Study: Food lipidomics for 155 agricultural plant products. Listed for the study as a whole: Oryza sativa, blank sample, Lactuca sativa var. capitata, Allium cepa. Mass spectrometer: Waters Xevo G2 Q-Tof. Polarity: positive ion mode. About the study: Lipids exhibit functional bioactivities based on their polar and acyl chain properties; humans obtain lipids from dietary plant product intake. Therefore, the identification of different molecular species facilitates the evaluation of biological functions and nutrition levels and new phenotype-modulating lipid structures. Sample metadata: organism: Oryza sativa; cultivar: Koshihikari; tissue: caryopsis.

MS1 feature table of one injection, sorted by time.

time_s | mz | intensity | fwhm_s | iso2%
51 | 239.1274 | 9.3e2 | 5 | -
51 | 318.1913 | 7.2e2 | 3 | -
51 | 301.1611 | 7.2e2 | 1 | -
51 | 276.1514 | 6.3e2 | 2 | -
51 | 115.0757 | 1.0e3 | 2 | -
51 | 362.2089 | 6.6e2 | 1 | -
51 | 197.1184 | 8.4e2 | 2 | -
51 | 115.0789 | 7.5e2 | 3 | -
51 | 267.1265 | 7.2e2 | 3 | -
52 | 195.1204 | 1.3e3 | 1 | -
52 | 304.1736 | 7.0e2 | 3 | -
52 | 173.0809 | 7.0e2 | 2 | -
52 | 213.1158 | 1.3e3 | 3 | -
52 | 274.1626 | 1.2e3 | 3 | -
52 | 285.1718 | 6.6e2 | 2 | -
52 | 165.0937 | 6.5e2 | 3 | -
52 | 139.0556 | 8.7e2 | 4 | -
52 | 209.1159 | 7.9e2 | 3 | -
52 | 257.1403 | 7.3e2 | 2 | -
52 | 139.1118 | 6.4e2 | 4 | -
53 | 149.9322 | 1.6e3 | 11 | -
53 | 241.1436 | 1.0e3 | 6 | -
53 | 255.1236 | 8.8e2 | 5 | -
53 | 251.1846 | 8.7e2 | 2 | -
53 | 165.0899 | 8.1e2 | 7 | -
53 | 245.1463 | 6.7e2 | 3 | -
53 | 211.1714 | 6.2e2 | 7 | -
53 | 199.0973 | 7.6e2 | 5 | -
53 | 213.1496 | 1.4e3 | 7 | -
53 | 271.1901 | 9.5e2 | 4 | -
53 | 269.1394 | 8.0e2 | 7 | -
53 | 199.1703 | 7.9e2 | 2 | -
54 | 171.1030 | 1.2e3 | 7 | -
54 | 209.1201 | 1.1e3 | 2 | -
54 | 115.0741 | 9.7e2 | 2 | -
54 | 239.1226 | 7.7e2 | 3 | -
54 | 255.1590 | 1.5e3 | 8 | -
54 | 271.1516 | 1.1e3 | 4 | -
54 | 141.0917 | 9.7e2 | 21 | -
54 | 269.1763 | 7.3e2 | 3 | -
54 | 199.1353 | 6.2e2 | 8 | -
54 | 205.0858 | 1.4e3 | 5 | -
54 | 197.1180 | 9.7e2 | 8 | -
54 | 179.1093 | 8.2e2 | 2 | -
54 | 245.1401 | 7.5e2 | 7 | -
54 | 302.1934 | 6.4e2 | 4 | -
54 | 195.1379 | 1.1e3 | 6 | -
55 | 267.1549 | 1.2e3 | 3 | -
55 | 241.1041 | 6.2e2 | 3 | -
55 | 225.1131 | 1.0e3 | 2 | -
55 | 249.1530 | 7.7e2 | 1 | -
55 | 241.1468 | 6.5e2 | 2 | -
55 | 177.1247 | 6.0e2 | 1 | -
55 | 153.0921 | 1.2e3 | 2 | -
55 | 139.0475 | 9.7e2 | 4 | -
55 | 187.0976 | 8.9e2 | 2 | -
55 | 311.2184 | 8.3e2 | 1 | -
55 | 260.1442 | 8.1e2 | 2 | -
55 | 225.1491 | 7.5e2 | 8 | -
55 | 309.1693 | 6.6e2 | 2 | -
55 | 134.1156 | 1.0e3 | 2 | -
55 | 237.1363 | 6.5e2 | 2 | -
55 | 130.1577 | 6.5e2 | 2 | -
56 | 171.1296 | 7.6e2 | 2 | -
56 | 243.1232 | 6.3e2 | 5 | -
56 | 304.1809 | 6.1e2 | 3 | -
56 | 271.2252 | 5.9e2 | 1 | -
56 | 185.1167 | 1.3e3 | 3 | -
56 | 246.1716 | 1.2e3 | 3 | -
56 | 274.1650 | 1.0e3 | 2 | -
56 | 288.1793 | 8.4e2 | 4 | -
56 | 253.1793 | 7.9e2 | 8 | -
56 | 121.1014 | 6.0e2 | 8 | -
56 | 285.1708 | 9.2e2 | 1 | -
56 | 280.1638 | 8.4e2 | 3 | -
56 | 237.1500 | 6.6e2 | 2 | -
56 | 181.1225 | 6.1e2 | 2 | -
56 | 244.1545 | 1.1e3 | 5 | -
57 | 239.1281 | 1.2e3 | 6 | -
57 | 260.1490 | 1.6e3 | 5 | -
57 | 171.1493 | 1.3e3 | 10 | -
57 | 195.1413 | 9.4e2 | 2 | -
57 | 271.1515 | 8.8e2 | 2 | -
57 | 267.1624 | 7.8e2 | 2 | -
57 | 213.1132 | 1.6e3 | 6 | -
57 | 157.0870 | 1.5e3 | 5 | -
57 | 151.0988 | 1.0e3 | 2 | -
57 | 295.2270 | 1.0e3 | 3 | -
57 | 119.0923 | 9.7e2 | 6 | -
57 | 391.2902 | 7.6e2 | 2 | -
57 | 272.1528 | 7.5e2 | 4 | -
58 | 225.1114 | 1.1e3 | 2 | -
58 | 223.1347 | 9.3e2 | 3 | -
58 | 167.0706 | 6.4e2 | 3 | -
58 | 185.1196 | 9.7e2 | 3 | -
58 | 113.0612 | 1.2e3 | 1 | -
58 | 109.1011 | 6.0e2 | 5 | -
59 | 274.1631 | 1.1e3 | 2 | -
59 | 190.9582 | 1.3e3 | 26 | -
59 | 147.9278 | 9.4e2 | 2 | -
59 | 391.2816 | 1.1e3 | 4 | -
59 | 211.0948 | 1.1e3 | 5 | -
59 | 201.1157 | 9.8e2 | 2 | -
59 | 241.1399 | 7.3e2 | 2 | -
59 | 130.1591 | 6.8e2 | 2 | -
59 | 221.1184 | 6.6e2 | 2 | -
59 | 187.0949 | 6.6e2 | 4 | -
59 | 269.1352 | 9.7e2 | 4 | -
59 | 241.2147 | 9.0e2 | 3 | -
59 | 262.1667 | 8.0e2 | 17 | -
59 | 251.1311 | 6.2e2 | 2 | -
60 | 197.1548 | 1.1e3 | 3 | -
60 | 253.1427 | 1.1e3 | 2 | -
60 | 213.1472 | 9.4e2 | 2 | -
60 | 251.1788 | 6.7e2 | 2 | -
60 | 269.1741 | 6.7e2 | 4 | -
60 | 111.0796 | 6.2e2 | 3 | -
60 | 235.1319 | 5.9e2 | 2 | -
60 | 257.1445 | 1.2e3 | 1 | -
60 | 171.1506 | 1.1e3 | 2 | -
60 | 255.1954 | 6.2e2 | 1 | -
60 | 221.1157 | 1.3e3 | 2 | -
60 | 269.2452 | 1.2e3 | 5 | -
60 | 139.0514 | 8.7e2 | 2 | -
61 | 167.1076 | 1.3e3 | 18 | -
61 | 297.2438 | 1.1e3 | 8 | -
61 | 185.1172 | 1.0e3 | 2 | -
61 | 283.1546 | 8.9e2 | 1 | -
61 | 155.1073 | 1.4e3 | 6 | -
61 | 288.1827 | 1.2e3 | 5 | -
61 | 337.2366 | 7.9e2 | 8 | -
61 | 151.0915 | 6.9e2 | 3 | -
61 | 251.1951 | 6.8e2 | 4 | -
61 | 279.2327 | 5.9e2 | 6 | -
61 | 187.0982 | 9.5e2 | 4 | -
61 | 246.1678 | 8.9e2 | 1 | -
61 | 134.1184 | 6.8e2 | 4 | -
61 | 274.1670 | 1.2e3 | 3 | -
61 | 315.2575 | 7.1e2 | 1 | -
61 | 295.2281 | 6.2e2 | 5 | -
62 | 146.9811 | 1.7e3 | 22 | -
62 | 294.2070 | 1.3e3 | 6 | -
62 | 245.1415 | 9.5e2 | 2 | -
62 | 288.1783 | 9.2e2 | 4 | -
62 | 225.1496 | 7.2e2 | 8 | -
62 | 165.0926 | 7.6e2 | 2 | -
62 | 111.0824 | 7.1e2 | 9 | -
62 | 255.1215 | 6.9e2 | 8 | -
62 | 272.1493 | 6.3e2 | 4 | -
63 | 139.0516 | 8.8e2 | 3 | -
63 | 225.1539 | 8.1e2 | 3 | -
63 | 249.1542 | 7.6e2 | 2 | -
63 | 195.1006 | 6.1e2 | 3 | -
63 | 171.1455 | 1.4e3 | 3 | -
63 | 274.1626 | 8.0e2 | 3 | -
63 | 267.1600 | 7.9e2 | 2 | -
63 | 391.2868 | 1.0e3 | 3 | -
63 | 251.1226 | 8.5e2 | 5 | -
63 | 241.1443 | 7.3e2 | 10 | -
63 | 197.1564 | 7.2e2 | 2 | -
63 | 256.1595 | 5.9e2 | 4 | -
64 | 119.0884 | 1.1e3 | 3 | -
64 | 260.1509 | 1.3e3 | 5 | -
64 | 269.2467 | 1.2e3 | 4 | -
64 | 246.1703 | 8.2e2 | 3 | -
64 | 243.1233 | 7.7e2 | 8 | -
64 | 237.1438 | 7.7e2 | 5 | -
64 | 229.1431 | 1.6e3 | 18 | -
64 | 299.1866 | 6.3e2 | 3 | -
64 | 267.1177 | 5.9e2 | 2 | -
64 | 253.1431 | 1.0e3 | 4 | -
64 | 223.1340 | 7.0e2 | 4 | -
64 | 195.1462 | 5.9e2 | 3 | -
65 | 185.1209 | 8.9e2 | 5 | -
65 | 185.0822 | 8.5e2 | 5 | -
65 | 293.1774 | 8.3e2 | 2 | -
65 | 253.1798 | 7.7e2 | 6 | -
65 | 165.0893 | 7.7e2 | 2 | -
65 | 197.1204 | 1.3e3 | 3 | -
65 | 193.1200 | 7.2e2 | 4 | -
65 | 311.2955 | 9.3e2 | 7 | -
65 | 137.0976 | 7.4e2 | 5 | -
66 | 199.0981 | 8.3e2 | 5 | -
66 | 173.1168 | 6.9e2 | 3 | -
66 | 195.1423 | 1.1e3 | 2 | -
66 | 167.1036 | 9.0e2 | 5 | -
66 | 253.1458 | 7.6e2 | 1 | -
66 | 157.0835 | 9.0e2 | 4 | -
66 | 267.1218 | 7.4e2 | 1 | -
66 | 283.1549 | 6.8e2 | 8 | -
66 | 203.0930 | 6.1e2 | 2 | -
66 | 269.2513 | 1.4e3 | 2 | -
66 | 251.1844 | 1.0e3 | 5 | -
66 | 151.0974 | 9.5e2 | 2 | -
66 | 101.0599 | 7.1e2 | 8 | -
66 | 295.1885 | 6.7e2 | 4 | -
67 | 255.1582 | 1.2e3 | 3 | -
67 | 139.0492 | 1.1e3 | 7 | -
67 | 293.1702 | 1.1e3 | 1 | -
67 | 227.1990 | 1.1e3 | 2 | -
67 | 239.1318 | 8.6e2 | 3 | -
67 | 257.1414 | 6.4e2 | 2 | -
67 | 167.0700 | 6.2e2 | 2 | -
67 | 269.2458 | 1.6e3 | 4 | -
67 | 213.1496 | 8.2e2 | 7 | -
67 | 241.1070 | 6.0e2 | 3 | -
67 | 237.1503 | 6.0e2 | 3 | -
67 | 185.1169 | 1.2e3 | 6 | -
67 | 267.1519 | 9.2e2 | 1 | -
67 | 260.1447 | 8.8e2 | 2 | -
67 | 251.1642 | 6.7e2 | 3 | -
68 | 223.1295 | 1.1e3 | 2 | -
68 | 225.1136 | 9.5e2 | 6 | -
68 | 139.0760 | 8.4e2 | 11 | -
68 | 260.1512 | 1.1e3 | 3 | -
68 | 227.2046 | 9.3e2 | 3 | -
68 | 280.1650 | 9.0e2 | 3 | -
68 | 239.2002 | 7.0e2 | 4 | -
68 | 201.1108 | 1.1e3 | 3 | -
68 | 188.9595 | 1.1e3 | 6 | -
68 | 274.1655 | 9.6e2 | 4 | -
68 | 246.1694 | 8.7e2 | 7 | -
68 | 272.1508 | 8.4e2 | 3 | -
68 | 271.1885 | 7.3e2 | 5 | -
69 | 241.1449 | 8.0e2 | 7 | -
69 | 269.1791 | 6.3e2 | 3 | -
69 | 127.0761 | 6.1e2 | 5 | -
69 | 171.1022 | 1.0e3 | 29 | -
69 | 195.1380 | 9.8e2 | 3 | -
69 | 141.0899 | 9.4e2 | 1 | -
69 | 199.0959 | 8.6e2 | 1 | -
70 | 170.1223 | 1.2e3 | 1 | -
70 | 179.1079 | 9.2e2 | 6 | -
70 | 209.1213 | 8.8e2 | 3 | -
70 | 271.1936 | 8.1e2 | 1 | -
70 | 280.1586 | 7.6e2 | 2 | -
70 | 111.0807 | 7.1e2 | 3 | -
70 | 253.1414 | 1.0e3 | 4 | -
70 | 304.1705 | 6.7e2 | 2 | -
70 | 179.1113 | 6.2e2 | 4 | -
70 | 271.1549 | 7.4e2 | 4 | -
70 | 255.1201 | 7.2e2 | 1 | -
70 | 285.1708 | 7.1e2 | 6 | -
71 | 283.1500 | 1.0e3 | 2 | -
71 | 193.1242 | 7.8e2 | 1 | -
71 | 197.1554 | 6.6e2 | 5 | -
71 | 195.1240 | 7.5e2 | 5 | -
71 | 225.1149 | 8.4e2 | 3 | -
71 | 243.1228 | 6.8e2 | 5 | -
71 | 157.0853 | 1.2e3 | 2 | -
71 | 207.1480 | 7.6e2 | 2 | -
72 | 149.9317 | 1.8e3 | 17 | -
72 | 253.1480 | 6.7e2 | 2 | -
72 | 255.1971 | 8.8e2 | 9 | -
72 | 139.0786 | 6.4e2 | 2 | -
72 | 187.0999 | 6.2e2 | 3 | -
72 | 244.1556 | 1.2e3 | 14 | -
72 | 171.1538 | 1.1e3 | 3 | -
72 | 167.1092 | 9.1e2 | 5 | -
72 | 201.1134 | 9.9e2 | 5 | -
72 | 153.0916 | 9.2e2 | 7 | -
72 | 353.2706 | 8.8e2 | 3 | -
72 | 272.1521 | 8.0e2 | 1 | -
72 | 253.1770 | 7.1e2 | 5 | -
72 | 239.1603 | 6.2e2 | 1 | -
73 | 147.9320 | 1.7e3 | 2 | -
73 | 255.1612 | 1.2e3 | 7 | -
73 | 211.0960 | 7.8e2 | 4 | -
73 | 156.1117 | 7.5e2 | 1 | -
73 | 227.2021 | 7.1e2 | 2 | -
73 | 193.1412 | 6.5e2 | 2 | -
73 | 215.1263 | 6.2e2 | 2 | -
73 | 277.2172 | 1.7e3 | 4 | -
73 | 269.1750 | 8.6e2 | 3 | -
73 | 165.0906 | 8.2e2 | 2 | -
73 | 271.2277 | 7.5e2 | 1 | -
73 | 170.1293 | 1.5e3 | 6 | -
73 | 123.0845 | 9.1e2 | 4 | -
73 | 223.1349 | 8.7e2 | 5 | -
73 | 119.0907 | 8.1e2 | 6 | -
73 | 121.1032 | 6.2e2 | 3 | -
74 | 317.2848 | 1.5e3 | 3 | -
74 | 274.1670 | 9.9e2 | 2 | -
74 | 171.1427 | 8.6e2 | 3 | -
74 | 239.1651 | 8.4e2 | 1 | -
74 | 181.1233 | 9.6e2 | 7 | -
74 | 271.1516 | 9.4e2 | 1 | -
74 | 269.1366 | 8.3e2 | 3 | -
74 | 319.2220 | 7.3e2 | 3 | -
74 | 244.1512 | 7.3e2 | 2 | -
74 | 251.1858 | 1.2e3 | 4 | -
74 | 239.1303 | 1.1e3 | 4 | -
74 | 195.1392 | 8.4e2 | 8 | -
74 | 355.2821 | 8.4e2 | 3 | -
74 | 469.3175 | 1.5e3 | 4 | -
74 | 211.0918 | 1.3e3 | 2 | -
74 | 267.1542 | 1.2e3 | 4 | -
74 | 153.0944 | 8.3e2 | 3 | -
74 | 157.0849 | 8.2e2 | 2 | -
74 | 247.2271 | 6.1e2 | 4 | -
74 | 193.1549 | 6.1e2 | 2 | -
75 | 155.1055 | 1.4e3 | 2 | -
75 | 193.1360 | 8.2e2 | 2 | -
75 | 195.0997 | 7.6e2 | 3 | -
75 | 141.0947 | 6.6e2 | 3 | -
75 | 165.0955 | 6.5e2 | 3 | -
75 | 237.1458 | 6.3e2 | 9 | -
75 | 267.1179 | 6.2e2 | 3 | -
75 | 146.9849 | 6.9e2 | 1 | -
75 | 185.0816 | 1.0e3 | 1 | -
75 | 209.1178 | 1.0e3 | 21 | -
75 | 199.1345 | 7.1e2 | 2 | -
75 | 245.1361 | 7.1e2 | 3 | -
75 | 355.2902 | 7.0e2 | 4 | -
75 | 253.1859 | 6.5e2 | 7 | -
76 | 213.1506 | 1.0e3 | 5 | -
76 | 255.1599 | 1.4e3 | 3 | -
76 | 277.2191 | 1.4e3 | 3 | -
76 | 317.2816 | 1.3e3 | 4 | -
76 | 269.1767 | 8.1e2 | 5 | -
76 | 262.1649 | 6.7e2 | 3 | -
76 | 190.9612 | 9.9e2 | 6 | -
76 | 274.1644 | 8.0e2 | 8 | -
76 | 215.1306 | 7.7e2 | 8 | -
76 | 228.1348 | 5.9e2 | 3 | -
77 | 269.2476 | 1.4e3 | 7 | -
77 | 127.0777 | 6.8e2 | 5 | -
77 | 319.2264 | 6.7e2 | 3 | -
77 | 139.0510 | 1.1e3 | 9 | -
77 | 211.1068 | 1.0e3 | 2 | -
77 | 223.1350 | 6.7e2 | 6 | -
77 | 283.1569 | 5.9e2 | 5 | -
77 | 253.1420 | 9.5e2 | 9 | -
77 | 304.1743 | 8.9e2 | 4 | -
77 | 239.1622 | 5.9e2 | 8 | -
78 | 211.1014 | 8.2e2 | 5 | -
78 | 187.0976 | 7.8e2 | 4 | -
78 | 213.1550 | 6.7e2 | 2 | -
78 | 269.1372 | 1.1e3 | 4 | -
78 | 167.1075 | 9.5e2 | 33 | -
78 | 229.1514 | 9.0e2 | 5 | -
78 | 227.0911 | 7.7e2 | 5 | -
78 | 239.1309 | 7.3e2 | 3 | -
78 | 267.2342 | 6.8e2 | 6 | -
78 | 301.1399 | 6.6e2 | 9 | -
79 | 185.1187 | 1.3e3 | 7 | -
79 | 134.1198 | 7.5e2 | 3 | -
79 | 243.1299 | 6.7e2 | 2 | -
79 | 311.3072 | 6.3e2 | 2 | -
79 | 259.1906 | 1.8e3 | 4 | -
79 | 213.1155 | 1.1e3 | 8 | -
79 | 211.1694 | 6.6e2 | 11 | -
80 | 258.2789 | 1.5e3 | 4 | -
80 | 195.1257 | 7.9e2 | 4 | -
80 | 480.3059 | 6.7e2 | 2 | -
81 | 139.0759 | 1.1e3 | 4 | -
81 | 243.1193 | 1.0e3 | 6 | -
81 | 127.0740 | 9.6e2 | 3 | -
81 | 271.1587 | 7.8e2 | 8 | -
81 | 241.2149 | 7.1e2 | 7 | -
81 | 213.1491 | 7.2e2 | 5 | -
81 | 271.1966 | 6.3e2 | 3 | -
82 | 251.1869 | 1.1e3 | 11 | -
82 | 490.2925 | 7.6e2 | 5 | -
82 | 137.0965 | 7.3e2 | 13 | -
82 | 255.2331 | 6.6e2 | 6 | -
82 | 295.1858 | 6.4e2 | 10 | -
82 | 241.1461 | 6.2e2 | 3 | -
83 | 201.1050 | 1.3e3 | 5 | -
83 | 170.1314 | 1.2e3 | 7 | -
83 | 227.2008 | 1.0e3 | 10 | -
83 | 281.2486 | 9.5e2 | 3 | -
83 | 246.1707 | 8.7e2 | 8 | -
83 | 251.1673 | 8.7e2 | 5 | -
83 | 221.1518 | 7.6e2 | 6 | -
83 | 193.1236 | 6.6e2 | 7 | -
83 | 197.1171 | 9.1e2 | 15 | -
84 | 253.1389 | 7.2e2 | 4 | -
84 | 195.1384 | 8.9e2 | 2 | -
84 | 195.1009 | 7.8e2 | 4 | -
84 | 223.1287 | 7.5e2 | 7 | -
85 | 157.0851 | 1.7e3 | 5 | -
85 | 193.1195 | 1.2e3 | 4 | -
85 | 269.1410 | 8.0e2 | 7 | -
85 | 213.1518 | 7.0e2 | 3 | -
85 | 247.2242 | 6.8e2 | 4 | -
86 | 239.1312 | 8.3e2 | 2 | -
86 | 151.0975 | 7.9e2 | 3 | -
86 | 181.1247 | 6.0e2 | 3 | -
86 | 246.1695 | 8.1e2 | 8 | -
86 | 285.1607 | 7.1e2 | 2 | -
86 | 255.1186 | 6.6e2 | 4 | -
86 | 187.0950 | 6.5e2 | 6 | -
87 | 188.9591 | 1.6e3 | 7 | -
87 | 190.9573 | 1.4e3 | 55 | -
87 | 255.1590 | 1.2e3 | 9 | -
87 | 257.1400 | 7.7e2 | 7 | -
87 | 353.2653 | 7.3e2 | 2 | -
87 | 272.1439 | 6.0e2 | 3 | -
87 | 170.1282 | 1.4e3 | 11 | -
